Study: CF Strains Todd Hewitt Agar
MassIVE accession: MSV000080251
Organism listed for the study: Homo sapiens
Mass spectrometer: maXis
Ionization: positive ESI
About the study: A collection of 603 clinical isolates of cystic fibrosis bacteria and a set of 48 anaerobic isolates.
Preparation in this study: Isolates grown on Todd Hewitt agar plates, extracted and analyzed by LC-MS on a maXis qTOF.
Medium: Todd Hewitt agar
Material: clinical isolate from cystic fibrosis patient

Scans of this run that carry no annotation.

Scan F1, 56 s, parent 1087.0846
166.0874 : 23, 268.1223 : 5, 328.1563 : 6, 403.2292 : 5, 746.2938 : 6, 922.0087 : 100, 922.1289 : 4, 922.6664 : 9, 923.0162 : 25, 924.0038 : 9, 925.7948 : 6

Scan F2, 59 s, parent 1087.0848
121.0855 : 5, 166.0881 : 12, 227.0801 : 5, 431.2120 : 3, 922.0103 : 100, 923.0120 : 17, 924.0101 : 7

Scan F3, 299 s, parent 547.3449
116.0713 : 9, 130.0481 : 8, 131.0035 : 10, 139.0513 : 8, 187.1269 : 8, 198.1204 : 10, 217.1355 : 8, 217.9946 : 8, 223.9906 : 9, 237.0492 : 9, 244.9866 : 8, 257.1124 : 11, 277.8083 : 10, 283.9852 : 10, 285.1672 : 100, 286.1718 : 19, 287.1787 : 9, 291.1656 : 10, 295.1616 : 8, 296.1939 : 9, 308.1987 : 8, 321.6672 : 8, 324.1893 : 9, 340.1662 : 9, 349.1711 : 8, 413.1127 : 8, 417.1303 : 8, 501.3711 : 8

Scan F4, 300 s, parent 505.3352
50.9092 : 10, 68.0980 : 8, 95.0863 : 9, 104.0540 : 8, 111.0857 : 9, 121.0245 : 10, 169.1335 : 8, 171.1301 : 9, 174.0918 : 10, 183.0836 : 10, 195.1078 : 9, 196.0915 : 8, 217.1526 : 8, 242.9747 : 10, 265.1821 : 8, 269.1071 : 8, 275.1013 : 12, 275.1343 : 9, 276.1542 : 8, 284.9074 : 10, 309.1838 : 8, 341.2672 : 9, 361.2199 : 8, 395.0633 : 10, 402.7021 : 8, 409.2429 : 8, 489.0777 : 8, 505.3375 : 100

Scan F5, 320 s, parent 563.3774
118.0880 : 13, 131.0030 : 20, 145.0812 : 13, 172.1196 : 12, 181.0717 : 14, 195.1128 : 14, 217.1306 : 12, 228.9645 : 13, 232.1259 : 13, 239.1412 : 13, 245.0209 : 12, 247.9672 : 15, 249.1613 : 13, 270.9363 : 12, 282.0790 : 14, 294.1618 : 13, 305.0904 : 17, 305.1422 : 12, 317.2098 : 12, 339.2576 : 13, 349.9480 : 14, 353.7066 : 12, 358.1696 : 13, 403.2447 : 12, 470.1190 : 12, 496.1591 : 12, 545.6773 : 13, 563.3766 : 100

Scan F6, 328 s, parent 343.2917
95.0086 : 13, 95.0880 : 13, 109.1040 : 15, 112.0409 : 11, 116.0745 : 13, 131.0028 : 23, 133.1011 : 12, 138.1524 : 12, 149.0101 : 14, 174.9948 : 9, 176.9462 : 12, 178.1409 : 11, 189.0869 : 8, 193.8566 : 11, 195.0375 : 9, 195.1375 : 9, 201.0549 : 9, 211.1455 : 7, 228.9743 : 11, 239.9438 : 10, 240.0116 : 9, 240.0701 : 10, 240.1070 : 8, 240.2332 : 100, 241.2309 : 17, 248.9130 : 14, 249.2675 : 13, 285.1350 : 9

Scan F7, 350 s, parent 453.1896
70.9555 : 10, 107.0850 : 8, 124.9930 : 7, 140.0707 : 7, 146.9656 : 8, 148.0076 : 7, 188.1100 : 7, 197.0224 : 6, 199.0871 : 7, 232.9688 : 11, 234.9300 : 8, 238.8955 : 6, 284.1597 : 6, 286.0528 : 7, 287.0826 : 7, 296.1394 : 7, 303.1316 : 8, 304.0356 : 9, 310.9095 : 8, 319.1223 : 10, 320.1077 : 7, 322.1097 : 8, 325.1172 : 6, 364.1653 : 6, 392.8498 : 9, 413.2703 : 11, 448.0276 : 6, 453.1914 : 100

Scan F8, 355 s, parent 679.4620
169.0274 : 8, 177.0073 : 8, 194.0230 : 7, 245.1266 : 7, 247.1163 : 6, 297.1285 : 8, 297.1662 : 8, 348.0093 : 7, 359.2236 : 6, 367.9837 : 8, 380.3537 : 7, 381.9682 : 6, 399.0558 : 7, 399.0916 : 9, 412.9183 : 7, 437.1935 : 14, 438.2018 : 6, 438.4681 : 6, 449.1134 : 8, 488.1325 : 7, 507.2010 : 10, 515.1068 : 7, 518.2200 : 7, 553.1089 : 8, 585.2468 : 6, 677.2715 : 10, 677.3232 : 7, 679.4627 : 100

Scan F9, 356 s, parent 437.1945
138.0545 : 12, 140.1411 : 14, 142.1343 : 11, 145.0165 : 13, 149.0152 : 11, 154.9431 : 11, 158.0167 : 16, 175.1055 : 12, 207.9831 : 12, 227.0893 : 13, 238.0663 : 11, 240.9490 : 12, 244.1751 : 11, 246.9601 : 12, 261.0319 : 12, 265.1009 : 15, 270.0991 : 11, 273.9252 : 12, 287.1102 : 20, 297.0120 : 13, 305.0829 : 13, 308.2055 : 16, 318.9630 : 14, 322.0415 : 12, 343.1396 : 20, 363.0391 : 12, 392.3176 : 11, 437.1931 : 100

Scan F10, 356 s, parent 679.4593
251.1514 : 6, 276.8646 : 6, 315.1472 : 8, 356.0469 : 6, 361.0117 : 6, 381.0867 : 6, 387.0826 : 5, 410.1920 : 7, 420.1562 : 6, 422.1920 : 7, 437.1838 : 10, 441.1988 : 9, 459.0852 : 5, 479.2050 : 6, 486.3289 : 6, 495.2248 : 6, 513.8937 : 6, 520.7935 : 5, 522.0192 : 5, 540.2064 : 5, 552.9218 : 6, 559.9510 : 6, 562.3149 : 7, 565.3029 : 7, 619.3949 : 6, 657.0002 : 7, 666.3891 : 6, 679.4658 : 100

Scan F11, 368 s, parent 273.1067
91.0590 : 13, 104.0214 : 14, 104.0680 : 11, 110.9767 : 12, 111.0206 : 20, 112.9911 : 16, 116.9879 : 17, 118.0036 : 14, 118.0792 : 13, 119.0866 : 100, 120.8539 : 13, 131.0047 : 36, 134.9954 : 11, 149.0127 : 22, 159.0102 : 16, 159.1205 : 11, 161.0018 : 14, 161.0976 : 11, 177.0336 : 17, 186.0894 : 14, 190.9834 : 23, 191.0246 : 11, 191.0933 : 17, 193.0218 : 11, 203.0199 : 26, 211.7788 : 16, 219.0127 : 15, 228.9835 : 12

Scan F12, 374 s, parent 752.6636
130.0913 : 16, 176.0699 : 12, 199.1808 : 18, 203.0844 : 12, 231.0813 : 24, 244.0986 : 14, 248.1042 : 19, 262.9210 : 12, 313.1219 : 15, 359.1391 : 21, 398.2586 : 13, 434.9957 : 12, 437.1980 : 100, 437.2791 : 15, 438.1997 : 26, 453.1635 : 15, 524.3071 : 14, 526.0519 : 12, 531.2717 : 14, 552.2778 : 15, 587.0140 : 13, 587.2411 : 13, 612.0800 : 12, 625.3670 : 12, 684.0667 : 14, 715.0123 : 12, 734.0343 : 15, 751.0277 : 13

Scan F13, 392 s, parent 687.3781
233.9282 : 4, 245.1949 : 4, 290.0707 : 4, 291.1620 : 5, 317.1479 : 4, 318.1513 : 5, 323.1579 : 4, 326.7927 : 4, 335.1521 : 30, 336.1505 : 9, 337.1827 : 4, 352.7497 : 4, 353.1624 : 10, 354.2223 : 4, 371.0865 : 3, 409.1377 : 5, 409.1888 : 100, 409.2610 : 4, 410.1908 : 24, 410.2563 : 4, 411.1918 : 10, 413.1847 : 6, 453.0397 : 4, 461.1617 : 4, 495.6981 : 4, 595.3285 : 6, 597.3356 : 4, 613.3784 : 4

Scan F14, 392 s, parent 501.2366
104.1045 : 10, 130.9996 : 10, 133.0737 : 10, 134.0662 : 9, 164.9276 : 9, 189.0733 : 10, 195.9549 : 11, 221.1167 : 10, 231.1393 : 12, 233.7762 : 10, 242.0827 : 13, 302.1938 : 9, 310.1297 : 15, 317.1421 : 30, 318.1467 : 9, 334.3939 : 9, 335.1538 : 82, 336.1569 : 25, 339.1364 : 10, 350.2414 : 9, 353.1654 : 100, 354.1653 : 22, 355.3044 : 12, 373.2341 : 10, 391.1803 : 12, 409.1871 : 84, 410.1978 : 20, 499.2807 : 9

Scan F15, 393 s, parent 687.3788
82.0318 : 6, 124.1209 : 5, 145.1218 : 5, 198.1958 : 5, 301.1784 : 4, 305.1106 : 5, 317.1411 : 13, 318.1398 : 12, 321.3211 : 4, 323.1565 : 10, 324.1553 : 5, 324.7655 : 6, 335.1507 : 19, 336.1503 : 7, 352.7945 : 5, 353.1631 : 28, 355.1808 : 5, 362.1456 : 5, 383.1889 : 5, 385.7342 : 5, 404.2308 : 5, 409.1907 : 100, 410.1916 : 22, 411.1912 : 12, 413.2938 : 5, 461.1850 : 5, 554.0533 : 4, 595.3357 : 6

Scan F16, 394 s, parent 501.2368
98.8760 : 14, 124.1652 : 12, 164.9262 : 15, 178.1410 : 13, 184.7845 : 12, 224.0439 : 12, 234.0316 : 12, 270.0369 : 12, 270.0989 : 15, 279.0619 : 12, 279.0851 : 17, 286.1935 : 12, 293.0714 : 12, 301.1874 : 13, 317.1418 : 51, 335.1532 : 100, 336.1547 : 26, 337.1660 : 27, 352.9252 : 12, 353.1639 : 98, 354.1703 : 39, 355.1531 : 22, 355.1650 : 14, 355.1746 : 14, 409.1869 : 84, 410.1911 : 45, 411.1987 : 14, 468.4389 : 14

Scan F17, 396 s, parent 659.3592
82.9525 : 10, 133.0621 : 10, 251.0409 : 9, 257.1311 : 7, 287.1021 : 8, 306.1008 : 10, 315.0933 : 10, 325.1953 : 8, 333.2060 : 10, 353.1230 : 10, 367.2432 : 8, 371.1743 : 10, 381.1213 : 17, 417.2961 : 10, 428.9746 : 9, 430.0128 : 8, 458.1311 : 8, 527.0997 : 10, 539.1991 : 8, 546.8007 : 8, 548.5313 : 12, 584.2895 : 8, 589.8044 : 9, 603.2485 : 8, 613.1318 : 8, 616.0000 : 8, 624.3317 : 8, 659.3640 : 100

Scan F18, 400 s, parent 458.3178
93.0731 : 11, 143.1052 : 11, 166.1039 : 9, 191.0575 : 12, 213.0854 : 10, 248.8127 : 10, 280.1862 : 11, 289.0594 : 9, 291.9697 : 12, 296.2098 : 100, 297.2157 : 24, 305.0167 : 10, 311.2209 : 9, 317.1263 : 12, 330.9600 : 10, 353.0856 : 10, 353.2313 : 14, 360.1356 : 10, 364.1570 : 9, 367.1372 : 9, 373.1647 : 9, 387.1448 : 9, 404.0387 : 9, 411.2754 : 10, 419.6790 : 19, 425.1664 : 12, 437.1408 : 10, 458.3166 : 52

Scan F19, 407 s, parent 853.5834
159.1454 : 15, 175.1289 : 11, 176.0640 : 11, 176.1405 : 11, 195.0735 : 11, 218.1876 : 10, 234.1895 : 15, 333.9937 : 10, 343.1675 : 12, 408.1888 : 10, 421.1259 : 14, 429.0403 : 11, 429.2956 : 12, 476.1542 : 10, 480.2057 : 10, 579.8911 : 17, 594.9327 : 10, 603.2383 : 12, 609.4354 : 10, 619.3691 : 13, 637.9653 : 10, 669.6918 : 9, 679.3154 : 10, 690.9500 : 11, 693.4709 : 11, 708.2327 : 10, 814.4260 : 11, 853.5810 : 100

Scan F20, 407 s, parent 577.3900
87.0428 : 11, 107.0847 : 13, 114.0614 : 12, 117.0622 : 14, 132.0778 : 13, 135.1187 : 30, 136.1270 : 14, 153.1264 : 24, 158.1239 : 12, 183.0616 : 12, 211.1501 : 13, 217.0735 : 13, 227.1651 : 30, 236.0214 : 12, 254.0229 : 12, 282.0313 : 13, 285.1852 : 13, 363.1483 : 11, 373.2260 : 11, 379.1735 : 24, 439.0503 : 11, 461.1995 : 11, 463.0285 : 12, 496.2509 : 11, 521.2988 : 14, 526.5109 : 11, 575.1996 : 11, 577.3917 : 100

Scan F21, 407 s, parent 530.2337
51.9096 : 11, 89.0592 : 9, 98.1025 : 13, 117.0873 : 9, 166.9786 : 13, 172.9966 : 18, 177.1181 : 9, 183.0697 : 12, 194.0531 : 12, 223.1816 : 10, 226.1553 : 9, 245.0141 : 13, 273.8919 : 9, 275.1797 : 12, 276.9435 : 10, 301.1404 : 9, 306.1667 : 9, 326.9900 : 9, 345.1922 : 10, 349.2670 : 15, 383.1262 : 10, 392.2146 : 11, 407.1131 : 10, 409.1613 : 9, 418.1369 : 9, 516.7991 : 12, 528.3050 : 10, 530.2338 : 100

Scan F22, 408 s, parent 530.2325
89.0612 : 14, 117.0919 : 13, 141.9850 : 12, 202.1106 : 11, 206.9636 : 12, 217.9884 : 20, 221.0189 : 13, 242.8131 : 13, 253.1431 : 11, 268.9958 : 11, 271.1716 : 13, 280.9945 : 12, 284.9740 : 14, 299.1707 : 10, 301.1476 : 12, 333.1046 : 14, 365.0073 : 11, 376.1932 : 14, 376.9416 : 13, 392.8648 : 11, 399.9257 : 12, 402.0554 : 11, 407.9482 : 14, 453.1115 : 11, 484.0298 : 17, 493.2314 : 10, 512.3803 : 13, 530.2330 : 100

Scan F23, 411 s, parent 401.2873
131.0066 : 12, 149.0080 : 9, 172.9474 : 8, 183.1239 : 10, 194.9158 : 9, 202.9682 : 9, 205.0352 : 7, 211.0940 : 7, 215.1394 : 9, 228.9808 : 6, 243.1296 : 7, 245.1112 : 5, 246.9166 : 7, 271.1000 : 8, 276.0716 : 5, 280.9650 : 5, 291.1827 : 6, 293.1773 : 7, 296.2919 : 10, 297.3036 : 8, 311.1899 : 7, 323.1916 : 9, 343.1832 : 7, 345.1858 : 11, 348.1468 : 11, 367.1646 : 8, 396.7720 : 6, 401.2881 : 100

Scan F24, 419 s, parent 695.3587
95.0823 : 11, 119.0100 : 10, 133.0692 : 14, 193.1186 : 12, 205.0521 : 12, 233.1155 : 12, 239.2118 : 11, 249.1235 : 11, 318.1577 : 11, 349.2267 : 10, 351.2804 : 12, 357.1807 : 10, 371.2897 : 11, 379.1671 : 10, 435.2232 : 11, 438.4141 : 10, 456.7499 : 12, 468.5253 : 11, 506.2837 : 14, 525.2294 : 100, 526.2465 : 20, 551.5065 : 10, 552.5044 : 11, 602.2487 : 11, 611.0375 : 14, 625.2717 : 12, 693.5246 : 11, 695.3687 : 34

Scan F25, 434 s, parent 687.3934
111.0438 : 3, 129.1022 : 4, 136.1227 : 4, 151.0117 : 4, 169.0481 : 5, 201.1285 : 4, 211.1303 : 6, 293.2078 : 4, 315.1043 : 23, 316.1100 : 9, 317.1158 : 4, 333.1193 : 4, 333.9872 : 4, 357.1928 : 8, 392.0264 : 3, 395.2768 : 23, 396.2802 : 4, 453.6919 : 3, 456.1638 : 6, 467.7426 : 4, 474.9717 : 3, 503.2425 : 17, 517.2594 : 4, 541.3342 : 10, 542.3395 : 10, 547.4783 : 4, 549.5103 : 4, 687.3926 : 100

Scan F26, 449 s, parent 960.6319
129.0547 : 2, 136.1295 : 2, 241.0199 : 2, 245.1701 : 2, 286.9407 : 2, 379.1914 : 2, 418.2798 : 2, 452.3052 : 2, 453.6747 : 2, 455.2982 : 100, 456.3006 : 23, 456.3733 : 2, 457.3050 : 4, 458.3131 : 2, 459.2981 : 2, 489.2925 : 2, 514.0604 : 2, 521.0975 : 2, 527.3195 : 36, 528.3283 : 20, 529.3250 : 3, 530.3434 : 2, 531.7637 : 2, 551.2822 : 2, 551.3149 : 2, 580.2845 : 2, 639.3629 : 2, 640.6302 : 2

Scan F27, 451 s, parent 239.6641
107.0538 : 13, 108.0497 : 26, 126.0762 : 16, 129.0568 : 18, 130.0637 : 14, 134.0948 : 19, 140.0985 : 15, 143.0729 : 16, 147.1498 : 16, 151.0887 : 28, 152.0956 : 13, 157.0882 : 15, 159.0877 : 14, 165.1061 : 14, 167.0685 : 13, 175.0868 : 14, 181.0920 : 16, 182.0889 : 17, 189.0988 : 15, 190.1034 : 29, 196.1027 : 16, 200.9702 : 14, 203.1094 : 29, 203.7954 : 13, 204.1193 : 55, 205.1229 : 15, 218.1337 : 100, 225.1370 : 12

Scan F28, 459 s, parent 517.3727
89.0612 : 12, 102.0921 : 18, 115.0722 : 17, 122.0697 : 19, 153.0312 : 16, 157.1257 : 17, 166.9865 : 16, 181.1009 : 19, 194.0754 : 24, 202.0879 : 12, 236.9815 : 12, 248.1358 : 15, 269.0152 : 13, 281.2444 : 13, 290.1688 : 17, 297.1251 : 16, 319.0125 : 20, 322.8801 : 14, 389.2469 : 19, 390.2646 : 13, 429.2888 : 14, 447.2486 : 13, 447.2881 : 20, 471.3129 : 13, 496.2955 : 13, 514.2763 : 27, 515.2505 : 12, 517.3701 : 100

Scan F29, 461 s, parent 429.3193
84.0462 : 17, 121.8964 : 17, 130.9997 : 10, 137.0101 : 13, 159.1081 : 13, 160.9691 : 9, 164.9328 : 12, 176.0327 : 15, 186.1112 : 15, 205.9812 : 12, 224.0530 : 13, 224.1274 : 10, 227.0385 : 15, 235.1187 : 15, 244.9554 : 10, 250.9624 : 12, 257.9034 : 10, 267.0368 : 11, 282.2725 : 13, 315.0803 : 9, 320.7194 : 12, 324.3239 : 14, 327.0877 : 12, 339.2171 : 14, 340.2211 : 13, 385.2973 : 13, 407.0337 : 10, 429.3174 : 100

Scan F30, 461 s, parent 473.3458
121.1076 : 6, 128.9554 : 6, 165.1371 : 7, 178.0827 : 11, 179.1162 : 8, 217.0827 : 8, 234.1686 : 11, 259.1340 : 10, 262.9626 : 14, 277.1393 : 10, 283.2018 : 10, 290.9586 : 9, 303.1140 : 9, 308.1218 : 12, 312.1688 : 6, 329.2123 : 9, 345.2309 : 9, 357.2183 : 8, 358.1168 : 6, 360.2039 : 6, 375.1609 : 6, 390.2022 : 11, 393.1135 : 6, 411.2316 : 6, 414.2606 : 7, 415.2970 : 9, 470.3730 : 6, 473.3480 : 100

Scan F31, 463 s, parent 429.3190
80.0489 : 8, 95.0880 : 9, 97.0070 : 9, 131.0017 : 8, 131.0859 : 8, 136.9307 : 8, 142.1223 : 9, 147.0679 : 9, 164.0733 : 7, 169.0426 : 6, 198.9968 : 7, 210.1587 : 7, 216.9827 : 9, 237.0855 : 6, 246.2916 : 7, 249.0541 : 8, 250.2194 : 8, 271.1190 : 7, 324.3175 : 8, 325.3422 : 8, 327.0849 : 7, 328.0838 : 9, 340.1435 : 8, 399.3134 : 7, 409.1052 : 8, 410.1633 : 9, 427.2470 : 8, 429.3178 : 100

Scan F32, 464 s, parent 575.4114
111.1170 : 9, 133.0851 : 14, 176.0695 : 8, 192.0370 : 12, 220.9334 : 12, 222.1495 : 9, 242.1472 : 9, 249.1609 : 12, 275.1371 : 8, 282.2322 : 10, 336.8448 : 8, 357.2029 : 11, 364.3012 : 9, 379.2144 : 8, 380.1673 : 9, 417.1501 : 9, 418.1088 : 9, 449.2226 : 9, 453.1115 : 8, 485.1895 : 10, 489.0548 : 11, 497.9090 : 12, 499.3472 : 8, 508.2578 : 10, 547.3217 : 9, 554.2638 : 11, 573.3566 : 8, 575.4118 : 100

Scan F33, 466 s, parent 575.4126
86.0996 : 9, 163.1479 : 8, 219.1907 : 6, 233.1233 : 7, 249.0701 : 10, 252.9598 : 7, 287.1529 : 6, 288.0800 : 8, 289.9963 : 5, 293.1668 : 8, 297.2347 : 6, 305.9516 : 6, 351.2579 : 8, 379.1682 : 8, 384.3028 : 8, 399.2265 : 6, 405.1772 : 9, 405.2267 : 5, 415.2928 : 8, 424.3146 : 7, 457.2256 : 7, 464.1170 : 5, 465.1834 : 8, 489.9743 : 7, 517.2519 : 6, 531.2983 : 8, 532.1509 : 8, 575.4141 : 100

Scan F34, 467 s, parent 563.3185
104.9948 : 15, 125.9370 : 11, 133.8247 : 11, 149.0176 : 11, 155.0694 : 12, 163.0566 : 12, 177.1078 : 10, 205.0664 : 12, 233.1147 : 17, 247.1226 : 11, 271.0213 : 11, 276.1738 : 12, 297.2348 : 12, 299.9244 : 13, 341.3036 : 12, 363.2476 : 11, 365.1545 : 12, 379.1734 : 100, 380.1715 : 14, 393.1823 : 59, 394.1801 : 12, 394.2043 : 12, 417.2683 : 11, 475.9296 : 11, 516.3570 : 14, 561.3192 : 13, 561.3646 : 16, 563.3136 : 19

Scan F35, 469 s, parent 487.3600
140.0637 : 8, 156.9792 : 6, 165.0148 : 6, 172.0599 : 9, 176.0568 : 4, 214.1058 : 4, 215.1367 : 6, 223.1200 : 8, 229.1104 : 8, 235.1283 : 5, 243.0121 : 9, 300.2314 : 6, 301.0483 : 7, 315.1867 : 7, 350.8564 : 6, 371.1563 : 8, 375.1885 : 5, 391.1931 : 6, 405.2276 : 7, 413.7234 : 5, 429.2560 : 5, 429.3425 : 7, 433.0908 : 6, 436.8969 : 6, 444.9993 : 6, 457.3882 : 8, 485.3966 : 4, 487.3607 : 100

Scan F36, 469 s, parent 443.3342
126.0555 : 7, 150.1265 : 9, 162.0709 : 5, 162.7955 : 6, 163.1102 : 9, 165.0871 : 14, 177.0870 : 8, 184.0750 : 10, 211.0307 : 6, 230.8831 : 8, 237.1506 : 9, 244.1352 : 7, 249.1208 : 7, 259.1569 : 6, 274.9796 : 7, 282.1428 : 6, 283.2558 : 5, 297.1976 : 5, 301.1587 : 6, 307.1008 : 10, 320.2218 : 5, 328.9353 : 6, 351.2401 : 5, 367.0849 : 9, 384.6505 : 7, 438.1901 : 5, 441.4127 : 5, 443.3378 : 100

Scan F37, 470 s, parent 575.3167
102.9516 : 5, 104.9926 : 8, 112.0115 : 5, 149.0273 : 4, 215.1001 : 14, 221.1492 : 5, 233.1127 : 14, 234.1168 : 8, 236.8746 : 5, 241.1218 : 11, 242.2931 : 6, 261.9351 : 5, 275.1140 : 4, 309.2078 : 4, 360.6680 : 5, 377.8222 : 5, 378.8740 : 5, 378.9475 : 5, 379.0383 : 5, 379.1708 : 100, 380.1725 : 30, 380.2372 : 5, 381.1798 : 5, 424.1262 : 5, 513.3439 : 6, 539.0749 : 5, 573.3544 : 7, 575.3172 : 22

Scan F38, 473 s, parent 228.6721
95.0872 : 18, 134.0913 : 20, 140.0952 : 34, 145.0978 : 22, 157.0884 : 29, 163.0819 : 25, 170.0886 : 27, 171.0965 : 31, 172.0986 : 30, 180.0831 : 18, 186.9745 : 21, 188.9285 : 21, 193.1270 : 35, 194.1341 : 27, 200.1334 : 26, 206.8436 : 19, 207.1394 : 100, 214.1140 : 28, 214.1460 : 29, 223.1195 : 25

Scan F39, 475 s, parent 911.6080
197.1647 : 4, 211.1431 : 6, 223.1138 : 4, 231.0248 : 4, 233.1113 : 4, 247.1102 : 5, 249.1676 : 4, 381.2642 : 5, 387.9986 : 5, 407.2666 : 5, 427.0589 : 5, 475.1755 : 4, 517.1032 : 5, 546.9459 : 4, 551.1277 : 5, 551.3387 : 6, 553.0672 : 4, 553.3340 : 100, 553.4817 : 4, 554.3400 : 58, 555.3425 : 12, 556.3451 : 6, 557.3203 : 5, 575.4872 : 5, 669.4414 : 4, 736.3514 : 4, 783.5105 : 4, 818.5229 : 4

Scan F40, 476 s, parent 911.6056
240.1166 : 3, 364.3358 : 3, 381.2654 : 6, 399.2346 : 3, 404.0352 : 4, 433.2348 : 4, 439.1386 : 5, 474.2007 : 4, 482.8108 : 3, 525.5407 : 4, 539.2506 : 4, 551.2078 : 4, 552.2745 : 3, 553.3363 : 100, 553.4004 : 6, 554.3373 : 26, 555.3425 : 12, 555.4001 : 6, 555.5146 : 3, 556.2318 : 3, 557.3794 : 3, 557.5453 : 4, 575.3123 : 5, 575.3772 : 3, 577.5154 : 5, 578.5143 : 4, 588.2999 : 3, 732.0526 : 3

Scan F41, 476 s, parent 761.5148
129.1022 : 13, 153.9722 : 17, 162.0453 : 14, 178.1252 : 13, 184.0736 : 18, 186.0813 : 18, 195.0012 : 26, 204.1365 : 12, 205.0834 : 12, 217.0768 : 12, 224.0262 : 12, 233.1137 : 93, 234.1181 : 15, 242.1540 : 14, 302.1504 : 13, 319.1762 : 12, 319.2259 : 13, 330.1386 : 12, 331.8942 : 15, 341.2559 : 16, 362.4296 : 13, 384.0536 : 17, 403.2424 : 100, 404.2458 : 20, 443.2725 : 14, 462.2640 : 14, 569.0052 : 12, 587.5046 : 13

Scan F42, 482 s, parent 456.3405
141.1006 : 11, 147.1244 : 14, 148.0750 : 13, 150.0996 : 10, 168.1086 : 15, 178.1209 : 15, 179.1056 : 11, 191.1429 : 12, 202.0543 : 10, 234.1443 : 12, 250.0972 : 11, 252.2364 : 10, 268.1718 : 12, 271.9810 : 9, 283.1283 : 10, 284.6992 : 13, 289.0663 : 10, 297.1917 : 15, 326.3799 : 10, 349.0411 : 9, 399.2942 : 10, 403.2325 : 13, 405.6512 : 11, 412.2603 : 11, 419.1750 : 9, 426.2950 : 13, 446.8583 : 10, 456.3404 : 100

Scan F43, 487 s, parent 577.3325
92.0578 : 6, 104.9939 : 12, 145.0455 : 6, 147.0008 : 5, 149.0227 : 12, 150.0218 : 7, 173.0887 : 5, 175.1400 : 7, 223.1081 : 5, 233.1160 : 9, 234.1234 : 9, 284.1364 : 6, 284.2805 : 5, 321.0297 : 6, 327.2860 : 6, 338.9907 : 6, 352.9633 : 6, 379.0605 : 5, 379.1717 : 100, 380.1717 : 19, 381.1650 : 6, 407.2019 : 47, 408.2103 : 6, 413.1533 : 5, 424.2744 : 6, 515.4008 : 6, 575.4064 : 12, 577.3353 : 9

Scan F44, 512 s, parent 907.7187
111.1169 : 12, 128.1528 : 17, 145.0857 : 14, 159.1379 : 10, 162.0754 : 12, 175.1315 : 10, 203.1225 : 12, 242.2855 : 10, 247.1034 : 12, 249.0572 : 12, 407.2616 : 9, 422.7716 : 15, 457.1230 : 10, 463.3880 : 10, 464.3042 : 11, 465.3537 : 100, 466.3574 : 28, 468.3696 : 15, 502.9426 : 12, 583.3286 : 9, 615.5903 : 16, 635.0464 : 12, 664.4395 : 9, 679.4151 : 33, 774.9430 : 10, 817.3839 : 9, 904.6490 : 10, 905.5401 : 13

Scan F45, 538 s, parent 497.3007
86.0978 : 12, 121.0703 : 10, 125.9882 : 10, 151.1191 : 13, 152.1104 : 11, 164.1039 : 11, 176.1170 : 11, 179.1187 : 10, 184.8882 : 47, 191.1125 : 10, 193.0466 : 11, 195.1070 : 10, 281.1945 : 9, 299.2050 : 12, 301.1234 : 11, 326.1533 : 10, 329.1255 : 9, 331.1699 : 9, 335.2240 : 26, 336.2758 : 12, 364.3126 : 20, 371.1745 : 9, 409.2967 : 10, 415.8924 : 10, 457.0256 : 15, 461.1402 : 11, 495.3528 : 21, 497.3000 : 100

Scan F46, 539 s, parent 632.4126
161.0573 : 13, 191.0356 : 11, 191.1813 : 15, 203.1379 : 11, 216.1471 : 15, 244.1347 : 13, 262.1411 : 12, 281.1613 : 14, 301.2086 : 19, 345.1484 : 12, 348.1427 : 13, 377.1734 : 13, 408.1584 : 11, 491.2689 : 12, 495.4279 : 11, 518.2630 : 12, 520.2827 : 29, 521.2948 : 16, 522.4189 : 12, 572.3889 : 22, 572.4766 : 12, 573.4020 : 26, 575.3563 : 17, 576.3835 : 17, 619.4196 : 12, 629.4010 : 19, 630.3989 : 19, 632.4098 : 100

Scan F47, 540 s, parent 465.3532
80.9479 : 7, 105.0762 : 12, 120.0052 : 7, 137.1007 : 8, 151.0311 : 7, 229.1548 : 7, 248.0764 : 5, 296.8747 : 5, 306.2052 : 8, 311.2945 : 6, 325.2312 : 7, 355.0794 : 8, 361.1209 : 5, 365.2086 : 5, 393.7794 : 11, 406.3837 : 8, 422.3551 : 7, 448.2792 : 7, 460.6536 : 4, 462.2934 : 6, 463.3151 : 10, 465.3529 : 100

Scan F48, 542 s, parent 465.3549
109.1019 : 5, 111.0015 : 6, 133.0850 : 5, 147.0799 : 4, 149.0902 : 3, 151.1874 : 5, 162.0501 : 5, 163.1528 : 4, 175.1137 : 5, 190.1208 : 6, 191.1041 : 4, 191.1812 : 7, 201.0253 : 6, 202.8317 : 4, 250.1427 : 5, 263.8365 : 5, 269.1781 : 7, 290.9887 : 4, 307.2112 : 4, 351.1867 : 5, 352.2125 : 5, 353.2283 : 14, 353.2834 : 5, 400.0446 : 4, 410.3847 : 4, 424.3140 : 4, 463.3371 : 5, 465.3559 : 100

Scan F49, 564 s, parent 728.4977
117.0911 : 5, 123.1133 : 5, 175.1309 : 6, 183.2021 : 5, 207.1157 : 7, 215.1396 : 5, 219.1616 : 5, 233.1738 : 7, 235.1617 : 6, 242.2812 : 5, 261.1640 : 5, 273.1881 : 5, 283.1955 : 5, 372.8202 : 5, 446.0608 : 5, 589.5205 : 9, 590.4850 : 7, 591.5386 : 7, 657.3737 : 5, 658.3970 : 5, 685.4384 : 100, 685.5564 : 11, 685.6082 : 5, 686.4407 : 74, 687.4413 : 16, 688.4555 : 6, 725.5172 : 5, 728.4973 : 24

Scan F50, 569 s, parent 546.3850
112.1273 : 11, 122.0984 : 8, 139.0724 : 7, 147.0561 : 8, 167.0686 : 9, 175.1424 : 9, 183.0654 : 14, 185.0829 : 22, 225.1822 : 8, 227.0714 : 8, 245.1005 : 8, 265.0637 : 9, 265.1296 : 8, 265.1740 : 10, 279.1584 : 9, 283.1516 : 9, 353.2355 : 8, 381.2809 : 8, 405.3378 : 8, 411.3163 : 8, 432.2278 : 12, 434.2585 : 16, 437.2057 : 12, 455.1750 : 8, 483.3765 : 10, 543.4227 : 19, 544.3530 : 29, 546.3787 : 100

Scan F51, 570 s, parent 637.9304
87.0459 : 79, 89.0598 : 49, 121.0987 : 53, 151.1656 : 48, 168.1059 : 45, 175.1396 : 70, 179.1214 : 52, 195.1432 : 69, 200.1187 : 100, 211.0967 : 93, 212.0987 : 56, 229.1369 : 48, 233.1718 : 57, 271.1158 : 62, 304.0282 : 50, 319.2160 : 51, 348.9591 : 46, 358.7677 : 57, 359.2099 : 52, 381.7622 : 52, 425.8064 : 51, 460.7434 : 48, 471.0758 : 48, 579.2457 : 73, 634.4250 : 63, 635.3787 : 87, 635.4175 : 78, 636.4023 : 61
